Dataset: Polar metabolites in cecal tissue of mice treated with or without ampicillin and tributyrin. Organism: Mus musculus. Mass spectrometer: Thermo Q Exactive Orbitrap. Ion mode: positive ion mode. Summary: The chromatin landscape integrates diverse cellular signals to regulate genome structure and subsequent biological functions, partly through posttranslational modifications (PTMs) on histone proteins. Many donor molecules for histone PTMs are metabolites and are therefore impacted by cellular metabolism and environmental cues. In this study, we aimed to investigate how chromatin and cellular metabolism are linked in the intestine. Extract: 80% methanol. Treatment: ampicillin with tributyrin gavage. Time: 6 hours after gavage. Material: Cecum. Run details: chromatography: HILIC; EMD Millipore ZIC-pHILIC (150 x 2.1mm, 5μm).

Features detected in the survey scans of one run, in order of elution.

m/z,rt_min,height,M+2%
471.141,15.22,2.5e5,6
589.312,15.22,1.9e5,8
509.098,15.22,8.8e4,13
575.143,15.22,5.9e4,-
538.782,15.22,5.7e4,-
60.081,15.24,5.4e5,-
59.073,15.24,4.7e5,-
56.050,15.24,3.4e5,-
72.081,15.24,1.9e5,-
718.040,15.25,5.2e4,-
114.091,15.27,4.8e5,-
246.061,15.27,2.2e5,-
435.128,15.27,2.1e5,-
282.099,15.27,1.7e5,-
80.049,15.27,1.4e5,-
310.056,15.27,1.3e5,-
156.042,15.27,1.0e5,-
490.177,15.28,5.5e5,5
571.235,15.28,7.0e4,-
222.029,15.30,5.1e5,-
365.105,15.30,4.2e5,-
85.028,15.30,2.5e5,-
172.060,15.30,2.0e5,-
184.154,15.30,1.1e5,-
548.172,15.31,1.3e5,-
490.226,15.31,8.4e4,-
131.034,15.34,4.5e5,-
381.079,15.34,3.8e5,-
148.119,15.34,1.8e5,-
148.003,15.34,1.6e5,-
286.053,15.34,1.5e5,-
189.087,15.34,1.4e5,-
220.081,15.34,1.4e5,-
244.191,15.34,1.3e5,-
146.081,15.34,1.2e5,-
57.021,15.34,1.0e5,-
64.016,15.34,8.8e4,-
104.107,15.37,6.5e5,-
262.151,15.37,2.5e5,-
219.098,15.37,1.5e5,-
88.112,15.40,6.5e5,-
261.200,15.40,3.6e5,-
233.149,15.40,2.0e5,-
101.071,15.40,9.5e4,-
266.123,15.40,7.6e4,-
275.171,15.43,2.2e5,-
166.086,15.43,8.3e4,-
115.086,15.46,3.3e5,-
247.165,15.46,1.3e5,-
289.162,15.46,1.0e5,-
64.016,15.46,9.9e4,-
261.108,15.46,8.6e4,-
60.056,15.46,7.4e4,-
345.106,15.46,6.2e4,-
710.224,15.47,2.7e5,7
690.177,15.47,6.5e4,-
318.129,15.49,1.0e5,-
256.093,15.49,8.1e4,-
70.065,15.49,7.5e4,-
715.207,15.50,8.2e4,16
688.242,15.50,6.7e4,-
731.181,15.50,5.6e4,18
274.103,15.52,2.3e5,-
145.119,15.52,2.0e5,-
342.139,15.52,1.5e5,-
133.061,15.52,6.8e4,-
226.071,15.52,6.3e4,-
154.086,15.52,6.2e4,-
470.144,15.53,6.9e5,4
471.182,15.53,1.7e5,30
576.258,15.53,9.7e4,-
710.253,15.53,8.0e4,-
306.130,15.55,2.9e5,-
98.060,15.55,2.0e5,-
292.103,15.55,1.9e5,-
202.071,15.55,1.4e5,-
163.060,15.55,1.4e5,-
253.122,15.55,1.3e5,-
127.039,15.55,1.2e5,-
234.145,15.55,1.0e5,-
282.118,15.55,9.9e4,-
309.166,15.55,6.5e4,-
198.097,15.55,6.4e4,-
196.080,15.55,6.0e4,-
117.074,15.55,5.4e4,-
666.245,15.56,4.1e5,10
738.246,15.56,3.3e5,11
505.177,15.56,3.1e5,6
548.199,15.56,1.6e5,-
812.260,15.56,1.5e5,-
528.184,15.56,1.3e5,22
754.220,15.56,8.1e4,-
626.177,15.56,7.9e4,-
559.095,15.56,6.8e4,-
730.238,15.56,6.4e4,-
132.102,15.58,3.7e5,-
428.176,15.58,3.7e5,-
325.113,15.58,2.3e5,-
180.087,15.58,2.3e5,-
157.061,15.58,1.4e5,-
